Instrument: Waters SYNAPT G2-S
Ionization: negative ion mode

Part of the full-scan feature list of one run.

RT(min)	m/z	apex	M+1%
1.40	471.083	7.2e4	-
1.40	708.661	7.1e4	-
1.40	216.032	7.0e4	-
1.40	311.980	6.9e4	-
1.40	407.062	5.8e4	-
1.40	313.055	5.8e4	-
1.40	217.906	4.8e4	-
1.40	366.924	4.6e4	-
1.40	549.078	3.7e4	-
1.44	231.080	4.2e5	-
1.44	197.012	3.0e5	-
1.44	216.087	2.6e5	-
1.44	194.996	1.7e5	-
1.44	452.792	1.7e5	-
1.44	142.051	1.6e5	-
1.44	212.022	1.6e5	-
1.44	588.715	1.1e5	-
1.44	722.639	1.0e5	-
1.44	262.905	7.3e4	-
1.44	289.054	7.1e4	-
1.44	348.033	6.1e4	-
1.44	512.066	5.6e4	-
1.44	724.635	5.5e4	-
1.44	164.936	5.3e4	-
1.44	278.880	5.2e4	-
1.44	312.844	4.4e4	-
1.44	223.030	4.3e4	-
1.44	794.684	3.5e4	-
1.48	227.018	4.2e5	-
1.48	218.903	2.1e5	-
1.48	307.993	1.4e5	-
1.48	456.805	1.4e5	-
1.48	602.690	1.0e5	-
1.48	242.964	7.9e4	-
1.48	209.015	7.1e4	-
1.48	408.149	7.0e4	-
1.48	338.849	6.6e4	-
1.48	316.030	6.0e4	-
1.48	652.757	5.1e4	-
1.48	738.609	4.8e4	-
1.48	435.824	4.6e4	-
1.48	454.784	4.0e4	-
1.48	638.785	3.6e4	-
1.51	221.011	4.9e5	-
1.51	403.015	3.1e5	-
1.51	418.991	2.2e5	-
1.51	460.017	1.8e5	-
1.51	363.083	1.5e5	-
1.51	162.023	1.4e5	-
1.51	361.069	1.1e5	-
1.51	234.992	9.7e4	-
1.51	293.032	8.0e4	-
1.51	252.997	7.7e4	-
1.51	604.100	4.7e4	-
1.51	357.965	4.5e4	-
1.51	343.915	4.5e4	-
1.51	291.016	4.3e4	-
1.51	620.809	4.0e4	-
1.55	374.077	4.6e5	-
1.55	195.046	4.4e5	-
1.55	219.994	2.0e5	-
1.55	238.022	1.5e5	-
1.55	474.030	1.1e5	-
1.55	395.880	1.0e5	-
1.55	410.071	9.8e4	-
1.55	273.993	9.7e4	-
1.55	418.059	9.7e4	-
1.55	493.850	8.9e4	-
1.55	315.071	6.8e4	-
1.55	322.018	6.8e4	-
1.55	295.049	6.6e4	-
1.55	346.106	6.1e4	-
1.55	636.783	5.7e4	-
1.55	265.089	5.6e4	-
1.55	548.769	4.0e4	-
1.55	338.985	3.7e4	-
1.55	362.925	3.6e4	-
1.58	338.090	3.9e5	-
1.58	232.082	1.4e5	-
1.58	266.033	1.1e5	-
1.58	364.946	9.8e4	-
1.58	458.051	9.0e4	-
1.58	396.893	8.6e4	-
1.58	485.078	8.4e4	-
1.58	386.084	7.6e4	-
1.58	423.026	7.2e4	-
1.58	500.863	7.1e4	-
1.58	342.966	6.3e4	-
1.58	483.027	4.3e4	-
1.58	408.059	4.2e4	-
1.58	478.884	3.5e4	-
1.58	656.616	3.5e4	-
1.61	194.927	3.8e5	-
1.61	515.080	2.7e5	-
1.61	387.105	2.6e5	-
1.61	445.068	2.6e5	-
1.61	289.139	2.2e5	-
1.61	347.101	1.7e5	-
1.61	244.081	1.4e5	-
1.61	339.078	1.4e5	-
